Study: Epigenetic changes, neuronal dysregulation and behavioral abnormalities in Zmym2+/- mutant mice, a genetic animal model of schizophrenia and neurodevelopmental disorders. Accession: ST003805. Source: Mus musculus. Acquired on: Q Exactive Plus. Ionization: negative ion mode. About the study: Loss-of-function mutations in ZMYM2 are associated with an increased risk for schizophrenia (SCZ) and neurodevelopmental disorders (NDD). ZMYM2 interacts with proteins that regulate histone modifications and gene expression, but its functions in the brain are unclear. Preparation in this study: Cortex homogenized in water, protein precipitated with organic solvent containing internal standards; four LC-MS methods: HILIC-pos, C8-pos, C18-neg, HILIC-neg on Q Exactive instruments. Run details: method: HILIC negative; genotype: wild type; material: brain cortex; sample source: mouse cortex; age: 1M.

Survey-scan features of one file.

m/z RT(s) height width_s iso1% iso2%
108.996 120 1.4e6 3 - -
71.014 120 9.8e5 6 - -
123.057 120 3.0e5 2 - -
116.973 120 1.5e5 19 - -
85.030 120 4.5e5 3 8 -
112.052 121 7.8e5 2 - -
123.057 121 2.6e5 4 - -
136.937 121 1.6e5 16 - -
94.981 121 7.5e5 6 - -
276.943 121 1.9e5 17 - -
115.040 121 1.4e5 14 - -
95.997 122 3.2e5 2 - -
100.934 122 3.1e5 5 - -
73.030 122 4.3e5 4 - -
129.061 122 2.9e5 1 - -
217.049 122 1.7e5 13 - -
83.014 122 1.7e5 15 - -
89.024 123 1.5e6 3 - -
95.997 123 3.4e5 1 - -
85.030 123 4.6e5 2 - -
253.093 123 2.9e5 16 - -
90.986 123 8.3e5 2 - -
119.947 123 1.9e5 16 - -
254.961 123 1.5e5 30 - -
123.012 124 3.2e5 2 - -
108.996 124 1.4e6 9 - -
94.981 124 8.1e5 4 - -
131.035 124 2.6e5 7 - -
73.030 124 4.0e5 1 - -
89.024 125 1.6e6 1 - -
201.989 125 1.3e5 49 - -
209.067 125 3.6e5 19 10 -
134.000 125 2.8e5 8 - -
131.035 125 2.3e5 1 10 -
97.030 125 1.4e5 9 - -
97.988 125 1.0e6 7 - -
73.030 125 4.6e5 1 - -
163.061 126 7.2e5 15 - -
95.997 126 3.6e5 6 - -
122.976 126 1.7e5 6 - -
141.017 126 1.3e6 52 6 -
94.981 127 7.6e5 2 - -
119.035 127 6.5e5 39 - -
257.090 127 1.6e5 9 - -
173.958 127 5.9e5 9 - -
305.082 127 2.1e5 9 29 -
73.030 127 3.8e5 2 - -
131.035 127 2.9e5 2 - -
245.044 128 2.6e5 11 - -
97.988 128 1.1e6 6 - -
151.040 128 4.1e5 9 - -
134.000 128 3.0e5 8 - -
100.934 128 2.8e5 25 - -
146.966 129 1.1e6 26 - -
173.958 129 6.3e5 3 - -
272.063 129 1.7e5 10 - -
95.997 130 3.6e5 2 - -
75.009 130 1.5e5 7 - -
108.996 130 9.2e5 3 - -
113.025 130 7.9e5 27 - -
94.981 130 7.1e5 4 - -
122.976 130 1.9e5 5 - -
123.057 130 2.7e5 9 - -
97.004 130 1.8e5 3 - -
226.063 130 1.8e5 5 17 -
161.046 131 1.5e5 25 - -
109.041 132 1.1e6 6 - -
110.036 132 3.1e5 10 - -
97.004 132 2.5e5 2 - -
97.988 132 9.8e5 3 - -
131.035 132 3.9e5 2 - -
346.064 132 2.5e5 10 - -
85.030 133 4.3e5 14 - -
302.073 133 1.4e6 11 10 4
215.033 133 2.6e5 24 12 36
114.031 133 3.0e5 4 - -
143.035 133 2.1e5 24 - -
81.046 133 1.7e5 7 - -
97.004 134 3.1e5 3 - -
122.976 134 1.8e5 2 - -
157.037 134 1.0e6 7 5 -
95.997 134 3.9e5 4 - -
91.030 134 1.3e5 4 - -
179.056 134 3.4e5 16 - -
131.035 134 4.6e5 3 6 -
152.047 134 3.2e5 10 - -
277.051 134 2.3e5 13 - -
136.937 134 1.7e5 7 - -
248.978 135 1.4e5 3 - -
149.046 135 9.6e5 13 - -
239.078 135 7.5e5 13 - -
73.030 135 3.3e5 2 - -
101.024 135 1.2e6 2 - -
97.988 135 1.1e6 3 - -
275.054 135 7.1e5 12 - -
122.976 135 2.2e5 6 - -
221.067 135 1.7e5 11 - -
75.009 136 1.4e5 2 - -
160.912 136 6.9e5 120 - -
149.995 136 1.5e5 9 - -
94.981 137 7.3e5 4 - -
101.024 137 1.1e6 4 - -
109.041 137 6.4e5 3 - -
76.970 137 1.6e6 2 - -
95.997 137 3.8e5 2 - -
97.988 137 1.1e6 3 - -
184.025 138 1.5e5 34 - -
131.035 138 3.9e5 3 - -
76.970 138 1.6e6 1 - -
73.030 138 3.0e5 3 - -
89.024 139 1.3e6 3 - -
134.000 139 2.9e5 6 9 -
123.057 139 2.3e5 3 - -
95.997 139 3.9e5 3 - -
76.970 139 1.6e6 1 - -
136.937 140 1.7e5 3 - -
94.981 140 7.8e5 6 - -
73.029 140 3.0e5 2 6 -
292.892 140 2.9e5 30 - -
97.988 141 1.1e6 5 - -
108.996 141 9.0e5 3 - -
90.986 141 5.5e5 18 - -
123.012 141 1.9e5 6 - -
158.912 141 7.5e5 86 - -
121.030 141 2.5e5 7 - -
95.997 142 3.4e5 1 - -
123.057 142 2.3e5 4 - -
136.937 142 1.7e5 2 - -
76.970 142 1.6e6 2 - -
153.031 142 1.1e6 7 - -
89.024 142 9.9e5 4 - -
113.025 142 2.3e5 4 - -
76.970 143 1.6e6 1 - -
94.981 144 7.7e5 4 - -
122.976 144 1.5e5 2 - -
95.997 144 3.8e5 2 - -
73.030 144 3.0e5 4 - -
121.030 145 4.1e5 3 - -
134.000 145 2.7e5 7 - -
123.057 145 2.1e5 3 - -
174.059 145 1.3e5 4 - -
130.087 145 2.3e5 21 - -
95.997 145 3.5e5 4 - -
136.937 146 2.1e5 5 - -
130.087 146 3.6e5 1 - -
76.970 147 1.7e6 4 - -
89.024 147 6.7e5 5 - -
112.052 147 7.4e5 1 - -
267.036 147 1.9e5 46 - -
94.981 148 9.1e5 14 - -
123.012 148 1.8e5 8 - -
175.051 148 1.3e5 7 - -
121.030 148 8.2e5 4 8 -
236.106 148 3.0e5 7 18 -
305.082 148 2.5e5 7 - -
294.180 148 1.4e5 7 16 -
73.030 148 3.5e5 6 - -
221.155 149 2.6e5 8 - -
299.063 149 1.7e5 48 - -
174.059 149 1.4e5 7 - -
112.052 149 8.1e5 3 - -
193.054 149 4.8e5 50 8 -
208.073 149 3.7e5 50 - -
95.997 149 3.1e5 3 - -
175.035 149 1.3e5 15 - -
293.176 149 7.1e5 7 - -
177.047 149 1.5e5 27 12 -
747.519 150 4.4e5 4 - -
738.511 150 2.2e5 6 57 24
285.047 150 7.5e5 45 - -
208.069 150 2.3e5 30 - -
748.532 150 2.9e5 7 46 -
123.056 150 1.9e5 2 8 -
746.516 151 9.0e5 6 - -
253.021 151 4.3e5 41 - -
728.563 151 2.3e5 4 49 15
122.976 151 1.7e5 7 - -
744.558 151 1.3e5 6 50 -
722.516 151 4.3e5 5 46 20
716.527 151 2.6e5 4 51 20
726.547 151 2.1e5 4 42 -
742.542 151 1.8e5 5 56 -
241.093 151 1.3e5 13 - -
246.941 152 3.7e5 43 - -
131.091 152 3.6e5 2 - -
700.532 152 4.3e5 4 41 17
95.997 153 3.5e5 3 - -
122.976 153 2.0e5 1 - -
97.988 153 9.9e5 9 - -
174.955 153 7.0e5 37 - -
341.110 153 2.1e5 11 - -
202.054 153 1.3e5 33 - -
97.988 154 9.5e5 2 5 -
302.073 154 2.2e5 7 12 -
136.937 154 2.1e5 6 - -
234.922 154 1.4e5 11 - -
188.971 154 3.5e5 48 - -
173.958 154 9.8e5 32 18 -
95.997 154 3.1e5 1 - -
76.970 155 1.7e6 2 - -
155.947 155 1.1e6 45 - -
146.966 155 1.1e6 7 - -
187.973 155 5.4e5 47 - -
87.009 155 4.7e5 2 - -
232.925 155 1.4e6 11 - -
141.017 155 1.3e6 27 - -
97.988 155 9.0e5 3 - -
254.961 155 1.8e5 8 - -
170.960 156 2.5e5 46 - -
292.892 156 4.6e5 8 - -
233.924 156 2.6e5 10 - -
276.943 156 1.9e5 7 - -
293.891 156 1.4e5 7 - -
136.937 157 2.2e5 4 - -
73.030 157 3.4e5 3 - -
130.082 157 3.2e5 2 - -
125.025 158 6.2e5 2 - -
97.988 158 8.6e5 3 - -
75.009 158 1.8e5 5 - -
156.952 158 1.5e5 25 - -
88.040 159 1.0e6 2 - -
130.062 159 6.5e5 2 - -
99.009 159 5.8e5 2 - -
131.085 159 2.3e5 4 - -
136.937 159 2.1e5 1 - -
261.059 159 2.0e5 6 - -
125.025 159 1.1e6 2 - -
97.029 159 2.9e5 2 - -
172.992 159 1.4e5 14 - -
76.970 160 1.4e6 2 - -
377.086 160 2.7e5 7 - -
99.009 160 8.7e5 2 - -
166.029 160 3.4e5 8 - -
404.105 160 3.2e5 9 17 -
123.057 160 2.1e5 20 - -
73.030 160 4.1e5 1 - -
100.934 160 2.5e5 11 - -
212.091 161 6.6e5 6 - -
212.066 161 4.5e5 9 - -
122.976 161 3.6e5 8 - -
445.132 161 2.3e5 6 - -
136.937 161 1.9e5 4 - -
289.073 161 1.5e5 7 - -
116.035 161 1.8e5 8 - -
116.929 161 1.6e5 12 - -
97.029 161 4.6e5 2 - -
95.997 162 3.2e5 2 - -
99.009 162 1.4e6 2 - -
101.024 162 1.1e6 4 - -
71.014 162 4.9e5 5 - -
152.044 162 2.7e5 7 - -
441.254 162 2.5e5 3 - -
179.045 162 4.7e5 5 - -
97.988 162 9.1e5 3 - -
283.139 162 1.8e5 4 - -
105.046 162 1.7e5 2 - -
425.258 162 1.6e5 3 - -
73.029 163 4.8e5 2 - -
111.009 163 1.9e5 8 - -
179.048 163 1.4e6 4 - -
310.151 163 1.1e6 6 17 -
143.035 163 4.5e5 8 - -
128.072 163 2.9e5 9 - -
416.270 163 1.4e5 5 - -
101.024 163 1.1e6 2 - -
163.050 163 2.8e5 9 - -
110.976 163 1.7e5 8 - -
215.033 163 1.6e6 7 10 34
177.041 163 1.4e6 12 - -
359.120 163 8.1e5 5 18 -
165.034 163 4.1e5 12 - -
122.976 163 4.1e5 9 - -
382.136 163 3.7e5 8 21 -
341.110 163 2.0e5 7 - -
124.015 163 1.3e5 5 - -
179.048 164 1.6e6 8 - -
71.014 164 6.4e5 7 - -
397.227 164 3.9e5 2 17 -
179.042 164 3.1e5 5 - -
381.232 164 2.1e5 3 - -
97.988 164 1.0e6 2 - -
95.014 164 2.0e5 4 - -
221.013 164 1.2e6 11 8 -
433.297 164 3.5e5 39 24 -
589.218 164 2.4e5 6 - -
162.049 164 1.6e6 9 - -
97.030 164 7.9e5 7 - -
113.025 164 7.0e5 9 - -
79.019 164 1.5e5 6 - -
75.009 165 2.9e5 6 - -
130.093 165 2.8e5 9 - -
188.021 165 2.2e5 10 - -
366.110 165 6.7e5 7 - -
472.179 165 5.4e5 6 21 -
73.030 165 5.1e5 9 - -
101.024 165 1.2e6 5 - -
85.030 165 1.1e6 9 - -
178.823 165 9.5e5 10 - -
436.166 165 8.7e5 18 19 -
179.287 165 7.5e5 10 - -
88.038 165 2.3e5 2 - -
98.025 165 2.3e5 18 - -
88.043 165 2.1e5 3 - -
179.292 165 2.0e5 9 - -
147.030 165 1.6e5 8 - -
452.140 165 1.5e5 5 - -
353.201 165 5.6e5 3 17 -
225.062 165 3.0e5 4 - -
103.004 165 1.3e5 2 - -
89.024 166 1.2e6 34 - -
100.934 166 2.4e5 5 - -
337.206 166 2.4e5 4 - -
182.064 166 1.9e5 7 - -
284.111 166 1.6e5 15 - -
118.023 166 1.5e5 8 - -
129.020 166 5.6e5 9 - -
83.014 166 3.9e5 6 - -
105.019 166 2.7e5 11 - -
142.023 166 1.7e5 6 - -
160.033 166 1.6e5 6 - -
513.205 166 1.3e5 7 - -
97.988 166 9.8e5 2 - -
459.295 166 1.9e5 4 - -
95.014 166 1.7e5 4 - -
131.066 167 9.0e5 4 - -
365.236 167 1.5e5 3 - -
178.044 167 1.3e5 10 - -
528.310 167 1.3e6 6 - -
97.988 167 9.2e5 1 - -
747.521 167 5.8e5 4 - -
506.326 167 1.4e5 5 - -
309.175 168 5.6e5 4 20 -
529.313 168 4.0e5 4 - -
748.526 168 2.5e5 4 - -
310.126 168 3.5e5 8 - -
464.316 169 4.6e5 5 - -
99.009 169 1.2e6 3 - -
501.282 169 1.5e6 6 - -
76.970 169 1.0e6 3 - -
462.300 169 8.1e5 5 - -
465.319 169 1.5e5 4 - -
299.109 170 8.2e5 4 13 29
502.283 170 2.8e5 5 - -
463.303 170 2.7e5 4 - -
333.071 170 2.3e5 3 - -
279.164 170 1.9e5 3 - -
97.988 170 1.0e6 4 8 -
453.282 171 7.2e5 5 - -
131.059 171 2.3e5 11 - -
476.279 171 2.3e5 4 - -
90.045 171 4.1e5 8 - -
79.957 171 1.3e5 3 - -
436.284 171 8.9e5 5 27 -
263.133 171 5.6e5 5 13 50
390.269 171 3.9e5 4 21 -
261.132 171 3.7e5 8 - -
96.960 171 1.6e5 3 - -
265.565 171 1.4e5 3 - -
335.068 171 1.4e5 5 - -
264.728 171 1.9e5 3 - -
411.241 171 1.9e5 4 - -
418.200 172 3.2e5 3 - -
97.028 172 2.8e5 8 - -
434.238 172 1.8e5 4 - -
454.285 172 1.7e5 5 - -
388.253 172 4.4e5 4 29 -
89.038 172 2.7e5 11 - -
450.263 172 2.2e5 4 - -
97.988 173 1.2e6 1 - -
241.092 173 1.1e6 18 - -
410.238 173 8.1e5 4 - -
279.128 173 7.2e5 5 - -
362.238 173 7.1e5 4 18 96
95.997 173 4.2e5 13 - -
392.202 173 3.9e5 6 - -
299.088 173 4.7e5 15 - -
283.030 173 4.5e5 11 - -
71.014 173 2.3e5 11 - -
361.008 174 1.4e5 3 - -
288.052 174 1.3e5 17 - -
430.149 174 1.5e5 12 - -
73.029 174 2.8e5 1 - -
76.970 175 1.1e6 3 - -
451.284 175 4.2e5 4 - -
435.289 175 8.6e5 4 25 -
131.059 175 1.8e5 2 - -
293.107 175 1.6e5 5 - -
269.088 175 1.4e5 7 - -
95.997 175 4.5e5 4 - -
265.103 175 4.2e5 15 - -
88.043 175 3.4e5 2 - -
449.268 175 2.1e5 4 - -
339.201 175 1.8e5 5 - -
130.087 176 8.1e5 6 - -
423.253 176 4.9e5 4 - -
118.076 176 1.4e5 5 - -
122.976 176 2.6e5 2 - -
149.995 176 1.8e5 14 - -
76.970 176 1.3e6 3 - -
433.274 176 3.0e5 4 - -
